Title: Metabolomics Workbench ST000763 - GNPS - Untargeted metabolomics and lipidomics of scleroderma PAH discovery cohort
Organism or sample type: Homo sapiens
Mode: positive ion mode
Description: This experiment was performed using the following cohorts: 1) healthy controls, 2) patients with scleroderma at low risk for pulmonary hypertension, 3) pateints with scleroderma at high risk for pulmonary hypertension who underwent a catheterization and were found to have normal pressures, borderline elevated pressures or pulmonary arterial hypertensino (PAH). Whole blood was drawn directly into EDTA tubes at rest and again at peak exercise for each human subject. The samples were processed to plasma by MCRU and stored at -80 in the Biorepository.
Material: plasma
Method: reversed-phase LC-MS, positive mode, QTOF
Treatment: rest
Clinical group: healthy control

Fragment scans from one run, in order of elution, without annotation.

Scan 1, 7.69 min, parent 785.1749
abundant (> 30 %): 184.0723; 760.5613. less abundant (5–30 %): 759.5982; 782.5565; 782.5900. low abundance (≤ 5 %): 185.0773.

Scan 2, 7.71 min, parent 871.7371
abundant (> 30 %): 813.6829. less abundant (5–30 %): 184.0735; 871.7301. low abundance (≤ 5 %): 813.6102.

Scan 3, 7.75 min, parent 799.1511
abundant (> 30 %): 184.0732; 787.6674; 788.6714; 799.1520. less abundant (5–30 %): 626.5839; 627.5886; 750.5773; 751.5814. low abundance (≤ 5 %): 185.0779; 586.5916; 587.5924; 604.6071; 605.6039; 618.6064; 769.6279; 780.6588; 786.5886; 789.6678.

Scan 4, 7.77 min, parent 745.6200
abundant (> 30 %): 604.6019; 745.6152. less abundant (5–30 %): 184.0732; 586.5914; 727.6122. low abundance (≤ 5 %): 100.1131; 185.0757; 236.2355; 264.2690; 364.3601; 392.3917; 603.5336; 684.5663.

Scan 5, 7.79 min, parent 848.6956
abundant (> 30 %): 184.0734; 790.6293. less abundant (5–30 %): 789.5717. low abundance (≤ 5 %): 608.5697; 665.5783; 686.6542; 749.5882.

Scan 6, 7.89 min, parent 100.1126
abundant (> 30 %): 55.0581; 83.0878; 100.1143. low abundance (≤ 5 %): 53.0423.

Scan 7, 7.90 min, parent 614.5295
abundant (> 30 %): 579.5247. less abundant (5–30 %): 313.2755; 314.2771; 315.2789; 339.2901; 340.2929; 341.2970; 597.5367. low abundance (≤ 5 %): 100.1127; 355.2832; 425.3650; 453.3934; 577.5170; 578.5216.

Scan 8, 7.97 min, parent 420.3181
abundant (> 30 %): 420.3168. less abundant (5–30 %): 162.9462; 222.0182; 264.2680; 325.0352; 343.0474; 367.3361; 403.1539; 411.3104. low abundance (≤ 5 %): 136.9263; 150.0264; 250.1090; 250.2516; 281.0094; 297.0017; 313.0220; 325.0488; 403.3368.

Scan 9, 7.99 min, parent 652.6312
abundant (> 30 %): 652.6325. less abundant (5–30 %): 59.0636; 263.2396; 339.2785; 355.2810; 379.2863; 407.3131; 435.3501; 519.4398; 547.4708; 575.5035; 576.5559; 576.5777; 603.5384; 617.5334; 634.6207. low abundance (≤ 5 %): 381.2935; 535.5088.

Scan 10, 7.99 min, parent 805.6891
abundant (> 30 %): 805.6923. less abundant (5–30 %): 184.0739; 185.0764. low abundance (≤ 5 %): 186.0778; 385.2765; 600.5109; 622.4856; 622.4998; 643.5185; 746.4807; 762.5449; 764.6283; 786.5828; 787.6202; 787.6782; 788.5038; 801.6729; 802.6962.

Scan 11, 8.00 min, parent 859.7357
abundant (> 30 %): 801.6801. less abundant (5–30 %): 184.0732; 859.7296. low abundance (≤ 5 %): 760.5813.

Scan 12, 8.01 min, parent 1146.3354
abundant (> 30 %): 1146.3225. less abundant (5–30 %): 355.0686; 371.0992; 429.0945; 445.1094; 836.1744; 1111.2717; 1111.2979. low abundance (≤ 5 %): 281.0561; 297.0753; 341.0183; 371.1219; 445.1314; 503.0943; 519.1358; 823.6984; 824.6699; 835.6570.

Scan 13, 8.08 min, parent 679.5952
abundant (> 30 %): 679.5957. less abundant (5–30 %): 59.0631. low abundance (≤ 5 %): 262.2546; 263.2528; 380.2923; 381.2999; 382.3047; 462.3707; 518.4283; 574.4705; 579.5856; 580.5704; 580.5936; 581.5402; 585.5837; 602.5234; 603.5965; 662.5607.

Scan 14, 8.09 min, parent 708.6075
abundant (> 30 %): 88.0773; 88.1132; 100.1133; 591.5887; 603.5922; 663.4547. less abundant (5–30 %): 83.0896; 278.2878; 495.2678; 551.3178; 593.5162; 593.5422; 602.5792; 607.3869; 609.6008; 621.5940; 667.2529; 691.4799.

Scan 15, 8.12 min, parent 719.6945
abundant (> 30 %): 602.5850. less abundant (5–30 %): 262.2544; 620.5930; 719.6956. low abundance (≤ 5 %): 100.1118; 184.0758; 234.2215; 236.2387; 280.2627; 280.2898; 319.1993; 321.2198; 437.3060; 572.5695; 584.5651; 584.5878; 604.5350; 659.4817.

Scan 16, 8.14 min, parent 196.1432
abundant (> 30 %): 113.9522; 154.9762. less abundant (5–30 %): 69.9655; 71.9410; 112.0493; 131.9640; 154.0979. low abundance (≤ 5 %): 136.0453.

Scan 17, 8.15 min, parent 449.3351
abundant (> 30 %): 59.0632; 449.3340. less abundant (5–30 %): 366.1817; 410.3357; 419.3378; 428.3146; 428.8357. low abundance (≤ 5 %): 59.0907; 67.0590; 100.1166; 162.9486; 278.2056; 350.3527; 366.2195; 390.2052.

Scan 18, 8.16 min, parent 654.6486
abundant (> 30 %): 184.0699; 636.6076; 637.3143. less abundant (5–30 %): 59.0663; 100.1156; 262.2454; 265.2497; 354.3141; 369.3499; 591.5625; 591.5883; 596.5903; 609.6107; 618.6136; 636.6500.

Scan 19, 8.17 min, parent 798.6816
abundant (> 30 %): 184.0723; 618.6171; 780.6669. less abundant (5–30 %): 250.2510; 264.2688; 593.5835; 600.6079; 739.5622; 780.5370; 781.5558. low abundance (≤ 5 %): 185.0749; 391.2796; 636.6168; 636.6367; 657.6161; 738.5799; 758.5718; 779.6112.

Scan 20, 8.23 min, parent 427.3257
abundant (> 30 %): 427.3286. less abundant (5–30 %): 162.9465; 222.0200; 264.2669; 418.3258. low abundance (≤ 5 %): 60.0882; 83.0943; 100.1133; 104.1080; 118.9266; 136.9347; 163.9608; 184.0732; 185.1187; 222.0346; 295.2027; 383.1738; 406.3249.

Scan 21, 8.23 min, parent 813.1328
abundant (> 30 %): 184.0735; 632.6375; 794.6746; 794.7039; 809.5721. less abundant (5–30 %): 264.2642; 264.2773; 614.6278; 626.5677; 650.6691; 654.6103; 655.6100; 788.5958; 788.6646; 809.6335; 810.5775; 810.6005; 813.1241.

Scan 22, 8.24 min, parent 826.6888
abundant (> 30 %): 184.0730; 778.6053; 815.6966. less abundant (5–30 %): 654.6164. low abundance (≤ 5 %): 685.6008; 767.5810; 808.6920; 816.6990.

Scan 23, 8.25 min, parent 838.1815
abundant (> 30 %): 654.6154; 778.6063. less abundant (5–30 %): 655.6133; 779.6123; 838.1810. low abundance (≤ 5 %): 632.6359.

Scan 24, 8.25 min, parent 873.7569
abundant (> 30 %): 815.6978. less abundant (5–30 %): 184.0728; 873.7480.

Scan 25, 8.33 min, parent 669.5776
abundant (> 30 %): 59.0630; 651.6467. less abundant (5–30 %): 100.1106; 266.2870; 279.0974; 356.9761; 606.6270; 624.6092; 624.6274; 633.6461; 634.5378. low abundance (≤ 5 %): 610.6181.

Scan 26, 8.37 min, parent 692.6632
abundant (> 30 %): 692.6649. less abundant (5–30 %): 59.0616; 577.5182; 593.6003; 630.6284; 674.6422. low abundance (≤ 5 %): 100.1119; 184.0769; 280.2549; 327.3417; 369.3334; 411.3539; 454.4127; 497.4679; 593.5831; 616.6046; 675.5345; 675.5803.

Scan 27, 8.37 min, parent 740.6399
abundant (> 30 %): 467.3743; 740.6320. less abundant (5–30 %): 282.2790; 361.2726; 551.5032; 680.5659. low abundance (≤ 5 %): 59.0626; 100.1157; 239.2450; 264.2712; 282.2910; 283.2786; 306.2702; 453.3586; 467.4252; 565.5179; 681.4756; 683.4316.

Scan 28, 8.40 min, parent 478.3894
abundant (> 30 %): 88.1135; 478.3857. less abundant (5–30 %): 88.0759. low abundance (≤ 5 %): 88.0901; 184.0772; 355.2259; 427.8235; 450.1841.

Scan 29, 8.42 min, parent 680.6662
abundant (> 30 %): 680.6623. less abundant (5–30 %): 59.0633; 383.3141; 463.3741; 663.4493. low abundance (≤ 5 %): 264.2702; 381.2973; 409.3301; 435.3470; 519.4385; 547.4737; 551.3292; 575.5001; 581.6019; 603.5289; 604.5995; 607.3914; 622.6131.

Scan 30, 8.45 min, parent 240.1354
abundant (> 30 %): 127.0839; 240.1357. less abundant (5–30 %): 85.0410; 149.0234; 180.9735. low abundance (≤ 5 %): 84.0792; 102.0901; 149.0350; 197.0908; 198.0926; 198.1155; 198.1284; 198.1601.

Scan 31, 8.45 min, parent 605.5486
abundant (> 30 %): 236.2376; 237.2408; 264.2687; 265.2719; 587.5967. less abundant (5–30 %): 224.2377; 225.2414; 250.2512; 251.2568; 254.2489; 255.2515; 282.2813; 283.2849; 369.3919; 575.6000. low abundance (≤ 5 %): 252.2653; 279.1136; 603.6862.

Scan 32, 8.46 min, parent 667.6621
abundant (> 30 %): 604.6007; 622.6111; 632.5680. less abundant (5–30 %): 236.2376; 254.2511; 264.2669; 339.2904; 340.2911; 367.3191; 368.3251; 586.5875; 631.6265; 649.6281; 650.5735. low abundance (≤ 5 %): 237.2348; 342.3017; 370.3557; 574.5919.

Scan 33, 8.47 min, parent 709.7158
abundant (> 30 %): 604.6015; 709.7143. less abundant (5–30 %): 88.1133; 236.2379; 586.5917; 622.6151. low abundance (≤ 5 %): 254.2463; 264.2693; 574.5908; 592.6016; 594.5723; 610.6071; 664.4443; 664.6456.

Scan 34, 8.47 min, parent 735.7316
abundant (> 30 %): 630.6187; 636.6257; 735.7311. less abundant (5–30 %): 88.1132; 264.2685; 618.6153; 648.6254. low abundance (≤ 5 %): 184.0735; 262.2544; 282.2822; 370.3614; 447.3180; 604.5981; 612.5969; 612.6554; 622.6100; 627.5026; 718.5411.

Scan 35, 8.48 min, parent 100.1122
abundant (> 30 %): 55.0579; 83.0881; 100.1146. low abundance (≤ 5 %): 53.0416.

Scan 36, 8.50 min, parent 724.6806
abundant (> 30 %): 100.1133; 606.6070; 607.6171; 625.6276; 664.4564. less abundant (5–30 %): 59.0627; 102.1299; 236.2364; 369.3549; 432.3520; 605.6105; 609.5337; 609.5605; 622.6111; 624.6276; 637.6458; 706.6946; 707.5085.

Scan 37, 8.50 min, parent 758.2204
abundant (> 30 %): 758.2208. less abundant (5–30 %): 281.0513; 341.0181; 355.0716; 415.0375; 429.0893; 503.1057. low abundance (≤ 5 %): 147.0659; 184.0724; 207.0313; 221.0841; 266.9969; 295.1039; 326.9644; 369.1237.

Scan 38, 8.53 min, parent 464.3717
abundant (> 30 %): 74.0976; 343.0101; 431.0887; 434.3367; 447.1070; 447.1219. less abundant (5–30 %): 100.1158; 381.2351. low abundance (≤ 5 %): 222.0265; 363.1911; 417.3168.

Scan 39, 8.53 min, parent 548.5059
abundant (> 30 %): 149.0583; 419.3495; 475.4175; 548.4987. less abundant (5–30 %): 107.0492; 163.1139; 167.0698; 531.4680. low abundance (≤ 5 %): 57.0738; 85.1077; 107.0592; 205.1189; 219.1746; 449.2808; 526.3361; 530.4890.

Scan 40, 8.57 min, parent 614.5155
abundant (> 30 %): 614.5170. less abundant (5–30 %): 100.1129; 579.5281. low abundance (≤ 5 %): 83.0860; 252.9774; 281.0121; 295.0262; 309.0405; 309.0665; 313.2769; 313.2929; 341.3080; 429.2147; 488.0501; 563.3358; 563.3591; 597.3644; 597.4342.

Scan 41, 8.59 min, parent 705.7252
abundant (> 30 %): 606.6143. less abundant (5–30 %): 184.0716; 266.2804; 588.6122; 645.5466; 705.7226. low abundance (≤ 5 %): 74.0943; 100.1112; 282.2835; 284.2943; 340.3564; 522.4642; 619.6314; 632.6262; 646.5977; 688.5628.

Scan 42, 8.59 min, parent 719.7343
abundant (> 30 %): 618.6209; 632.6312; 719.7331. less abundant (5–30 %): 88.1147; 266.2862; 282.2744; 339.2836; 340.2874; 602.6097; 604.5248; 618.6680; 620.5757; 620.6230; 701.6837. low abundance (≤ 5 %): 100.1130; 308.3028; 501.4803; 614.6193.

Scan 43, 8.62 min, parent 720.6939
abundant (> 30 %): 720.6918. less abundant (5–30 %): 59.0634; 579.5339; 601.6131; 619.6095; 619.6287; 621.6262. low abundance (≤ 5 %): 88.1141; 184.0709; 313.1520; 369.3477; 369.3580; 605.5500; 644.6287; 660.5981; 661.5471; 662.5399; 702.6207.

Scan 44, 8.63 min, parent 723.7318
abundant (> 30 %): 618.6183; 723.7322. less abundant (5–30 %): 88.1139; 264.2686; 606.6166; 624.6293; 636.6279. low abundance (≤ 5 %): 250.2500; 252.2642; 282.2803; 369.3517; 370.3548; 588.6096; 600.6060; 608.5786; 663.4470.

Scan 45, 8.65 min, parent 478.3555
abundant (> 30 %): 88.1139. less abundant (5–30 %): 88.0767. low abundance (≤ 5 %): 167.0384; 297.1237; 355.2342; 436.2580; 460.1908.

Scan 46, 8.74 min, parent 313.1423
abundant (> 30 %): 91.0557; 149.0239; 205.0886. less abundant (5–30 %): 121.0259. low abundance (≤ 5 %): 65.0450; 100.1188; 187.0307; 271.9440.

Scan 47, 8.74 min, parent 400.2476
abundant (> 30 %): 88.1134; 400.2474. less abundant (5–30 %): 74.0998; 88.0767; 339.9914; 365.1725. low abundance (≤ 5 %): 89.9115; 100.1125; 300.1547.

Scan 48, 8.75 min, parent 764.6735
abundant (> 30 %): 764.6754. less abundant (5–30 %): 100.1128; 579.5306. low abundance (≤ 5 %): 83.0871; 102.1282; 184.0711; 647.6422; 665.6504.

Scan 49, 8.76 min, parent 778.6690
abundant (> 30 %): 743.6212; 778.6629. less abundant (5–30 %): 221.0463; 473.3307. low abundance (≤ 5 %): 88.1136; 100.1130; 193.0164; 209.0099; 237.0401; 461.2952; 489.3145; 491.3423; 579.5266; 725.6072; 725.6367; 731.5594; 760.6411; 761.6234.

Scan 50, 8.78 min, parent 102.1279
abundant (> 30 %): 60.0479; 102.1293. less abundant (5–30 %): 58.0685; 60.0846; 74.0989. low abundance (≤ 5 %): 57.0737; 72.0836; 84.0834.

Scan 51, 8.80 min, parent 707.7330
abundant (> 30 %): 608.6309; 707.7378. less abundant (5–30 %): 88.1132; 268.2967; 468.4144; 524.4700; 590.6144; 620.6379; 672.5826. low abundance (≤ 5 %): 100.1148; 262.2476; 340.3581; 590.6398; 602.6243; 620.6069; 630.5453; 644.6220; 662.6269.

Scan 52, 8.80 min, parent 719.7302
abundant (> 30 %): 620.6336. less abundant (5–30 %): 266.2862; 602.6216; 719.7385. low abundance (≤ 5 %): 59.0656; 100.1110; 184.0753; 354.3771; 604.5434; 659.5659; 661.6085.

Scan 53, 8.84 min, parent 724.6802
abundant (> 30 %): 633.6342; 651.6449. less abundant (5–30 %): 74.0993; 100.1124; 264.2641; 265.2697; 282.2825; 369.3494; 432.3426; 615.6298; 632.6290; 650.6436; 664.4648. low abundance (≤ 5 %): 75.1007; 361.2629; 609.5692; 632.6503; 713.5896.

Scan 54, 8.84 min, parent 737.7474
abundant (> 30 %): 88.1135; 632.6335; 650.6425; 737.7449. less abundant (5–30 %): 264.2690; 614.6243. low abundance (≤ 5 %): 252.2695; 282.2794; 579.5336; 602.6243; 620.6319; 638.6450.

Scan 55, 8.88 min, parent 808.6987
abundant (> 30 %): 748.6102; 808.6955. less abundant (5–30 %): 184.0728; 432.3485; 521.4595; 523.4708; 535.4344; 563.4664; 591.4949; 749.5079; 791.6714. low abundance (≤ 5 %): 493.4210; 495.4403; 509.4184; 537.4496; 549.4862; 625.5137; 749.6118.

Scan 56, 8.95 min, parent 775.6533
abundant (> 30 %): 658.6531; 775.6495. less abundant (5–30 %): 59.0624; 184.0749; 676.6541; 715.4539. low abundance (≤ 5 %): 88.1143; 222.0898; 262.2562; 290.2827; 445.2003; 445.2186; 550.4880; 616.1852; 640.6111; 640.6400; 676.6836; 757.5523.

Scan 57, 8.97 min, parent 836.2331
abundant (> 30 %): 836.2383. less abundant (5–30 %): 357.0669; 536.4357; 550.4952; 561.4551; 801.7012. low abundance (≤ 5 %): 184.0752; 282.0547; 356.0745; 359.0572; 520.4343; 538.4613; 562.4505; 578.5193; 618.5084; 776.5792; 800.6642; 818.7075.

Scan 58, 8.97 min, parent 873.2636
abundant (> 30 %): 184.0742; 873.2612. less abundant (5–30 %): 785.5984; 786.6069; 838.6891. low abundance (≤ 5 %): 59.0625; 59.0697; 104.1112; 786.5789; 786.5869.

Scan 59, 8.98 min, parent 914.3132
abundant (> 30 %): 879.7420; 914.3193. less abundant (5–30 %): 100.1142; 597.4907; 599.4988; 601.5223; 861.7426; 878.7457; 897.7554. low abundance (≤ 5 %): 88.1169; 107.0844; 261.2170; 603.5728; 825.7028; 856.7249; 879.7980; 897.7759.

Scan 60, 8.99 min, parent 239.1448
abundant (> 30 %): 239.1419. less abundant (5–30 %): 84.0825; 127.0503; 154.0850; 155.0478; 163.0792; 170.0855; 180.0772; 197.0924; 197.1361; 222.1254. low abundance (≤ 5 %): 105.0395; 110.0253; 112.0579; 128.0320; 154.0585; 156.0728; 169.1374.

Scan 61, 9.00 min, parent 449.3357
abundant (> 30 %): 59.0640; 449.3363. low abundance (≤ 5 %): 101.1140; 285.0018; 350.2000; 350.3499.

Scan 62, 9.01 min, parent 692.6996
abundant (> 30 %): 692.6998. less abundant (5–30 %): 59.0647; 347.1692; 348.1806; 403.2422; 404.2403; 459.3044; 460.2971; 674.6747; 686.6432. low abundance (≤ 5 %): 100.1134; 184.0707; 233.1845; 291.1093; 347.1870; 441.3806; 577.5277; 675.6520.

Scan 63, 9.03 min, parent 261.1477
abundant (> 30 %): 98.9765. less abundant (5–30 %): 99.9796; 116.9845; 140.0036; 141.0069; 142.0362; 158.9996; 159.0302; 160.0507; 200.0604; 201.0492; 201.0605. low abundance (≤ 5 %): 101.9508; 160.0030; 160.0303; 160.0405; 177.0801; 220.0540.

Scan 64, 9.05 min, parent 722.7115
abundant (> 30 %): 575.4982; 722.7086. less abundant (5–30 %): 59.0632; 425.3623; 449.3629; 623.6544. low abundance (≤ 5 %): 423.3438; 451.3776; 463.3763; 465.4000; 477.3956; 521.4570; 547.4648; 561.4878; 605.6395; 607.5617; 622.6431; 646.6375.

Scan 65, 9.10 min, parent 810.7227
abundant (> 30 %): 184.0733; 523.4724; 537.4492; 565.4823; 810.7163. less abundant (5–30 %): 465.3923; 551.5010; 577.5197; 593.5117; 627.5302; 751.5261; 751.5819; 793.6408; 793.6893. low abundance (≤ 5 %): 495.4429; 509.4167; 627.5865; 750.6201.

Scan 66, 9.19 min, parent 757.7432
abundant (> 30 %): 100.1130; 757.7405. less abundant (5–30 %): 83.0871; 697.5839. low abundance (≤ 5 %): 55.0574; 337.2417; 338.2447; 755.3213.

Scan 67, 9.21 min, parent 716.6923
abundant (> 30 %): 716.6890. less abundant (5–30 %): 59.0635. low abundance (≤ 5 %): 337.2774; 575.5051; 639.6444; 681.6466; 714.3768.

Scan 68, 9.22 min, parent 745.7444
abundant (> 30 %): 88.0770; 88.1133. low abundance (≤ 5 %): 70.0693; 184.0744; 641.6110; 646.5931; 679.6240; 741.5958.

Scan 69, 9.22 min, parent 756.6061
abundant (> 30 %): 696.5822; 756.6057. less abundant (5–30 %): 100.1131; 337.2413. low abundance (≤ 5 %): 184.0721; 397.2916; 416.3073; 577.5192; 636.5241; 697.5977; 754.1853.

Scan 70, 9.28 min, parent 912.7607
abundant (> 30 %): 912.7580. less abundant (5–30 %): 591.4966; 599.5029; 601.5192; 613.4846; 615.5002; 877.7297; 895.7348. low abundance (≤ 5 %): 184.0728; 491.3765; 575.4993; 595.4700; 597.4858; 617.5072; 625.5183; 639.4804; 639.5030; 769.5868.

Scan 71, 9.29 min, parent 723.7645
abundant (> 30 %): 88.1140; 636.6625; 723.7679. less abundant (5–30 %): 688.6313. low abundance (≤ 5 %): 59.0640; 268.2989; 340.2929; 368.3901; 423.3781; 450.3792; 608.5660; 618.6549; 618.6755; 660.6635; 660.6870; 663.4562; 663.5716; 678.6723.

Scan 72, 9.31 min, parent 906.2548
abundant (> 30 %): 906.2558. less abundant (5–30 %): 341.0184; 355.0698; 429.0900. low abundance (≤ 5 %): 147.0655; 207.0329; 221.0833; 267.0020; 281.0499; 295.1052; 400.9924; 415.0228; 415.0420; 489.0484; 503.1086; 889.2479; 903.3575.

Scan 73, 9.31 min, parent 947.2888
abundant (> 30 %): 947.2811. low abundance (≤ 5 %): 59.0631; 100.1139; 101.1097; 102.1291; 605.5363; 859.7565.

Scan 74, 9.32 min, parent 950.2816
abundant (> 30 %): 950.2800. low abundance (≤ 5 %): 59.0632; 184.0746.
